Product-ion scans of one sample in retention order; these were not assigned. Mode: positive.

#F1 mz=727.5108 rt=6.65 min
ABUNDANT, 50-100%: 674.3880, 676.4030, 376.1386
LESS ABUNDANT, 10-50%: 330.1329, 386.1985, 675.3906, 348.1407, 284.1269, 302.1393, 137.0568, 460.2727, 237.1092, 394.1493, 123.0411

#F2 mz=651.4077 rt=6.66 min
ABUNDANT, 50-100%: 651.4081
LESS ABUNDANT, 10-50%: 649.3926
LOW ABUNDANCE, 0-10%: 595.3438, 279.1559, 593.3278, 596.3458, 521.2759, 223.0962, 594.3330, 123.0406, 237.1090, 123.0804, 195.0986, 137.0580

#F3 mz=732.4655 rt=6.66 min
ABUNDANT, 50-100%: 732.4657, 730.4498
LOW ABUNDANCE, 0-10%: 674.3853, 676.4025, 279.1558, 123.0407, 184.0735, 195.0959, 329.1592, 385.1849, 181.0831, 675.3886, 255.1198, 137.0558

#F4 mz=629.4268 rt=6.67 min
ABUNDANT, 50-100%: 277.1437, 203.0695
LESS ABUNDANT, 10-50%: 221.0800, 305.1369, 379.2120, 249.1481, 351.2171, 175.0754, 249.0745, 278.1483, 123.0414, 161.0590, 329.1581, 137.0566

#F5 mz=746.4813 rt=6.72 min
ABUNDANT, 50-100%: 746.4815, 744.4668
LOW ABUNDANCE, 0-10%: 688.4008, 690.4171, 691.4260, 123.0412, 689.4106

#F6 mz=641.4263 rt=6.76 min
ABUNDANT, 50-100%: 289.1437, 317.1390, 307.0812, 233.0806, 215.0702, 261.0757, 279.0864, 263.0908, 219.0649
LESS ABUNDANT, 10-50%: 391.2122, 243.0658, 187.0753, 275.1270, 235.0965

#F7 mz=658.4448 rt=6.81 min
ABUNDANT, 50-100%: 123.0395, 137.0569, 209.0780, 255.1186, 341.1574, 329.1569, 237.1092, 313.1622, 181.0851, 385.1831
LESS ABUNDANT, 10-50%: 123.0815, 223.0964, 211.0920, 195.0984

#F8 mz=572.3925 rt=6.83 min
ABUNDANT, 50-100%: 123.0415, 572.3918, 181.0834, 329.1613, 137.0577, 237.1097, 195.0980, 197.0802, 211.0938, 179.0676, 313.1618, 209.0781, 183.0630, 267.1204

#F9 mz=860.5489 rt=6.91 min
ABUNDANT, 50-100%: 860.5499
LOW ABUNDANCE, 0-10%: 858.5354, 804.4868, 805.4911, 123.0416, 255.1191, 197.0779, 137.0581, 237.1084, 253.1049, 209.0781, 195.0987

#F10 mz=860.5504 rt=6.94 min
ABUNDANT, 50-100%: 860.5510
LESS ABUNDANT, 10-50%: 858.5359
LOW ABUNDANCE, 0-10%: 804.4874, 805.4921, 802.4712

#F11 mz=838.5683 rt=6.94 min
ABUNDANT, 50-100%: 402.1552
LESS ABUNDANT, 10-50%: 448.1618, 458.2181, 384.1446, 420.1654, 514.2816, 356.1501, 504.2218, 403.1573, 338.1396, 374.1614, 430.1491, 459.2220, 449.1638

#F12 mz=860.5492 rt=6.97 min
ABUNDANT, 50-100%: 860.5492, 858.5358
LOW ABUNDANCE, 0-10%: 804.4938, 802.4711, 805.4927, 137.0569, 471.2326, 527.3013, 197.0782, 237.1078

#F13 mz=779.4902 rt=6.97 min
ABUNDANT, 50-100%: 779.4913
LESS ABUNDANT, 10-50%: 777.4761, 184.0731
LOW ABUNDANCE, 0-10%: 723.4302, 724.4316, 721.4099, 123.0402, 237.1093, 179.1010, 403.1928, 385.1835, 137.0572, 255.1227, 195.0996

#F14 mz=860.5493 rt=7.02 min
ABUNDANT, 50-100%: 860.5513
LESS ABUNDANT, 10-50%: 858.5367, 123.0413, 137.0580, 255.1184, 195.0991
LOW ABUNDANCE, 0-10%: 237.1108, 455.2205, 443.2232, 311.1457, 221.1149, 309.1616, 329.1556, 441.2087

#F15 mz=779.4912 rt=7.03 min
ABUNDANT, 50-100%: 779.4915
LESS ABUNDANT, 10-50%: 777.4766
LOW ABUNDANCE, 0-10%: 184.0730, 723.4308, 721.4126, 724.4319, 123.0402, 195.0996, 209.0780, 197.0776, 137.0569, 181.0838, 649.3615, 255.1215

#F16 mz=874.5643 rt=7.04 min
ABUNDANT, 50-100%: 874.5652, 872.5507
LOW ABUNDANCE, 0-10%: 818.5053, 197.0791, 816.4841, 123.0412, 195.0988, 137.0570, 209.0787, 295.1508, 455.2264

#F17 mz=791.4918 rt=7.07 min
ABUNDANT, 50-100%: 791.4920
LOW ABUNDANCE, 0-10%: 735.4297, 123.0424, 736.4284, 279.1566, 255.1230, 137.0564, 661.3529, 679.3663, 387.1993, 197.0762, 209.0773

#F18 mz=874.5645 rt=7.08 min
ABUNDANT, 50-100%: 872.5502, 874.5661
LOW ABUNDANCE, 0-10%: 123.0403, 137.0581, 197.0786, 209.0779, 255.1180, 211.0941, 791.4895, 181.0838, 311.1497, 459.2263, 816.4815, 455.2218

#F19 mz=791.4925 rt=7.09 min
ABUNDANT, 50-100%: 791.4927
LOW ABUNDANCE, 0-10%: 735.4287, 736.4316, 661.3569

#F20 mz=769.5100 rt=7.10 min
ABUNDANT, 50-100%: 333.0978, 389.1598, 315.0864, 445.2233, 351.1079, 379.1029
LESS ABUNDANT, 10-50%: 287.0922, 371.1492, 361.0925, 435.1644, 343.1548, 269.0806, 463.2305, 305.1041

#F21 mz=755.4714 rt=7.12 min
ABUNDANT, 50-100%: 184.0732
LESS ABUNDANT, 10-50%: 755.4725
LOW ABUNDANCE, 0-10%: 123.0405, 209.0792, 255.1221, 137.0560, 181.0818, 267.1222, 237.1108, 197.0760, 193.0824, 253.1047, 309.1326, 369.1873

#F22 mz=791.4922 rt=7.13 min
ABUNDANT, 50-100%: 791.4924
LOW ABUNDANCE, 0-10%: 735.4301, 736.4347, 788.5258, 661.3645, 123.0402, 197.0758, 255.1213, 137.0563, 679.3748, 209.0805, 407.2379, 789.5427, 385.1802

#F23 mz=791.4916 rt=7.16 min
ABUNDANT, 50-100%: 791.4919
LOW ABUNDANCE, 0-10%: 735.4270, 736.4310, 661.3532, 679.3677

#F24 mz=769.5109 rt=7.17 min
ABUNDANT, 50-100%: 269.0805, 417.2278, 343.1528
LESS ABUNDANT, 10-50%: 371.1481, 445.2239, 241.0847, 315.1581, 491.3025, 767.4739, 519.2939, 389.1608, 418.2304, 123.0415, 287.0905

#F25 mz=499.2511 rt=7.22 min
ABUNDANT, 50-100%: 123.0408, 181.0821, 255.1218, 237.1080, 195.0983, 137.0563
LESS ABUNDANT, 10-50%: 223.0935, 235.1296, 122.0947, 209.0758, 193.0818, 197.0795, 177.0886, 121.0637

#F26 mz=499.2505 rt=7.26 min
ABUNDANT, 50-100%: 123.0410, 255.1211, 181.0842
LESS ABUNDANT, 10-50%: 195.0980, 295.1510, 197.0786, 235.1305, 253.1061, 499.2484, 179.1040, 237.1090, 137.0570, 122.0964, 193.0841

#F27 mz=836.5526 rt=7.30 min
ABUNDANT, 50-100%: 836.5511
LESS ABUNDANT, 10-50%: 688.4051
LOW ABUNDANCE, 0-10%: 123.0422, 689.4102, 586.3348, 734.4808, 211.0933, 484.2685, 181.0825, 255.1174, 486.2826, 512.2674, 632.3448, 197.0779

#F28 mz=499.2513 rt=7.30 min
ABUNDANT, 50-100%: 123.0407, 181.0840
LESS ABUNDANT, 10-50%: 137.0564, 197.0775, 195.0967, 255.1191, 122.0961, 235.1296, 237.1093, 121.0608, 179.1057, 295.1524, 209.0752, 251.1223

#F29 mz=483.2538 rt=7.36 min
ABUNDANT, 50-100%: 122.0953, 123.0411, 237.1090
LESS ABUNDANT, 10-50%: 209.0795, 181.0824, 483.2571, 295.1519, 121.0623, 197.0781, 137.0569, 195.0983, 255.1191, 223.0959, 251.1220

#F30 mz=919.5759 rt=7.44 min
ABUNDANT, 50-100%: 919.5755
LOW ABUNDANCE, 0-10%: 863.5157, 864.5194, 181.0846, 209.0780, 123.0420, 237.1096, 137.0554, 253.1033, 195.0976, 197.0773, 295.1545, 267.1162, 497.2416

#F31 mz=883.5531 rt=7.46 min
ABUNDANT, 50-100%: 883.5540
LOW ABUNDANCE, 0-10%: 209.0786, 255.1182, 439.2251, 237.1108, 123.0412, 179.0680, 253.1405, 251.1254, 197.0784, 827.4940, 493.2431, 469.2042, 881.5594

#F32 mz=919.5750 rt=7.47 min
ABUNDANT, 50-100%: 919.5746
LOW ABUNDANCE, 0-10%: 863.5145, 864.5187, 137.0561, 917.6099, 209.0787, 197.0806, 123.0404, 916.6082, 279.1553, 441.2124, 211.0932

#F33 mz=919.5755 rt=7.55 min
ABUNDANT, 50-100%: 919.5753
LOW ABUNDANCE, 0-10%: 181.0832, 195.0997, 255.1161, 209.0798, 137.0568, 917.6085, 253.1402, 165.0867, 499.2458, 211.0940, 917.4602, 122.0949, 459.2214

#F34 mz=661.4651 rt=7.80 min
ABUNDANT, 50-100%: 661.4647
LESS ABUNDANT, 10-50%: 225.0755, 658.5017, 659.5029, 601.4446, 329.1563, 179.0673
LOW ABUNDANCE, 0-10%: 255.1223, 123.0400, 549.3445, 489.3188, 341.1558, 197.0799, 602.4470

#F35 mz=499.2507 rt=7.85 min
ABUNDANT, 50-100%: 123.0411, 181.0826, 137.0558, 255.1212, 197.0772, 237.1097
LESS ABUNDANT, 10-50%: 295.1497, 179.0667, 209.0775, 499.2531, 122.0953, 121.0621, 235.1294, 195.0980

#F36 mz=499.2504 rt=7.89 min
ABUNDANT, 50-100%: 123.0404, 181.0840
LESS ABUNDANT, 10-50%: 255.1172, 195.0974, 237.1117, 122.0971, 179.1028, 137.0563, 295.1507, 197.0780, 121.0593, 235.1309, 209.0800, 267.1227

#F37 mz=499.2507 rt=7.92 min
ABUNDANT, 50-100%: 123.0400, 181.0835, 255.1203, 195.0987, 237.1089, 223.0932
LESS ABUNDANT, 10-50%: 122.0952, 121.0615, 197.0772, 193.0828, 253.1023, 295.1523, 177.0861, 137.0554

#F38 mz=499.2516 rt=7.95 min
ABUNDANT, 50-100%: 123.0411, 255.1216, 237.1085, 181.0835, 209.0808
LESS ABUNDANT, 10-50%: 223.0936, 251.1271, 179.0669, 177.0864, 267.1207, 197.0779, 193.0826, 137.0564, 309.1667

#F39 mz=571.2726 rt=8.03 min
ABUNDANT, 50-100%: 123.0408, 181.0837, 209.0762, 329.1567, 137.0574, 197.0766, 313.1629, 311.1466, 255.1201
LESS ABUNDANT, 10-50%: 183.0634, 179.0674, 237.1097, 193.0832, 195.0965

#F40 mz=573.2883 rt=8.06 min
ABUNDANT, 50-100%: 123.0414, 329.1586, 571.5070, 255.1199
LESS ABUNDANT, 10-50%: 122.0966, 181.0846, 195.0985, 311.1450, 237.1088, 183.0612, 223.0959, 197.0787, 209.0798, 313.1615

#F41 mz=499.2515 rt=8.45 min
ABUNDANT, 50-100%: 123.0412, 181.0843, 137.0578
LESS ABUNDANT, 10-50%: 237.1122, 235.1307, 255.1192, 195.0982, 253.1033, 209.0776, 121.0621, 223.0950, 197.0772, 221.1154, 497.2420

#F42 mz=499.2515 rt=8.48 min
ABUNDANT, 50-100%: 123.0420, 181.0833, 255.1200, 237.1087, 137.0567
LESS ABUNDANT, 10-50%: 209.0759, 223.0936, 235.1308, 121.0626, 122.0963, 195.1005, 369.1852, 253.1396, 197.0774

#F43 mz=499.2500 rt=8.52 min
ABUNDANT, 50-100%: 181.0834, 123.0416, 237.1087, 255.1206, 195.1004, 295.1498
LESS ABUNDANT, 10-50%: 122.0950, 137.0569, 197.0803, 209.0775, 179.1029, 251.1255, 269.1342, 121.0620

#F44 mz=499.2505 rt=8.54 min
ABUNDANT, 50-100%: 123.0412, 255.1212, 195.0992, 181.0819, 209.0787, 137.0561
LESS ABUNDANT, 10-50%: 235.1296, 295.1531, 497.2702, 197.0775, 223.0928, 237.1097, 251.0911, 239.0883

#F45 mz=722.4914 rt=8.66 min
ABUNDANT, 50-100%: 685.4353
LESS ABUNDANT, 10-50%: 686.4379, 551.3275, 495.2655, 607.3935
LOW ABUNDANCE, 0-10%: 663.4515, 608.3947, 664.4587, 552.3246, 329.1582, 181.0817, 197.0783, 137.0568, 209.0768

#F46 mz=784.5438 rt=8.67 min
ABUNDANT, 50-100%: 122.0956
LESS ABUNDANT, 10-50%: 181.0831, 123.0999
LOW ABUNDANCE, 0-10%: 195.0970, 255.1194, 387.2005, 123.0409, 253.1044, 385.1827, 223.0928, 425.2147, 137.0563, 209.0767, 211.0916

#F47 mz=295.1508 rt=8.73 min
ABUNDANT, 50-100%: 237.1080, 179.0671, 295.1537
LESS ABUNDANT, 10-50%: 123.0415, 293.1345, 293.1734, 181.0823, 121.0869, 195.0998, 165.0892, 235.0904
LOW ABUNDANCE, 0-10%: 123.0787, 163.0705, 223.0947

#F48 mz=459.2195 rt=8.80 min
ABUNDANT, 50-100%: 457.3494
LESS ABUNDANT, 10-50%: 183.0644, 137.0564, 123.0417, 197.0775, 255.1202, 457.2373, 181.0821, 269.1339, 193.0837
LOW ABUNDANCE, 0-10%: 179.0671, 165.0521, 237.1102, 253.1420

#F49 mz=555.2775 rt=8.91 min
ABUNDANT, 50-100%: 123.0407, 181.0819, 237.1098, 179.0658
LESS ABUNDANT, 10-50%: 295.1532, 122.0964, 209.0778, 137.0557, 197.0760, 195.0986, 267.1189, 251.1221, 552.6364, 253.1397

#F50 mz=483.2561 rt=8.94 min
ABUNDANT, 50-100%: 123.0408, 237.1114, 122.0962, 209.0778, 181.0819
LESS ABUNDANT, 10-50%: 195.0983, 223.0940, 137.0569, 121.0636, 235.1321, 179.0678, 295.1501, 251.1278, 249.1090

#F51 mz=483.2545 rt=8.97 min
ABUNDANT, 50-100%: 123.0410, 237.1091, 181.0825, 122.0950, 223.0912
LESS ABUNDANT, 10-50%: 255.1227, 121.0623, 195.0968, 193.0833, 137.0560, 235.1295, 483.2557, 179.0669, 209.0828

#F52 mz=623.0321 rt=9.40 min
ABUNDANT, 50-100%: 623.0324, 540.0044
LESS ABUNDANT, 10-50%: 477.9886, 558.0157, 475.9897, 413.9781, 393.9727, 331.9590, 455.9863, 415.9735
LOW ABUNDANCE, 0-10%: 289.9424, 541.0077, 351.9605, 125.9906

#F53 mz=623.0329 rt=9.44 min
ABUNDANT, 50-100%: 623.0320, 540.0048
LESS ABUNDANT, 10-50%: 477.9921, 558.0157, 475.9934, 455.9870, 415.9695, 393.9694, 413.9776, 541.0105
LOW ABUNDANCE, 0-10%: 331.9524, 351.9589, 373.9634, 291.9384

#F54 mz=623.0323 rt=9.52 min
ABUNDANT, 50-100%: 623.0330, 540.0067
LESS ABUNDANT, 10-50%: 477.9899, 558.0168, 393.9716, 475.9920, 455.9855, 415.9741, 413.9755
LOW ABUNDANCE, 0-10%: 541.0065, 331.9516, 351.9561, 478.9966, 395.9665

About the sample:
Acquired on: impact HD
Study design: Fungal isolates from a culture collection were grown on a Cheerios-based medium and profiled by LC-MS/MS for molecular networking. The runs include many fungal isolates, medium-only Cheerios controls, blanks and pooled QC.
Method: LC-MS/MS, Bruker impact HD
Run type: blank
Data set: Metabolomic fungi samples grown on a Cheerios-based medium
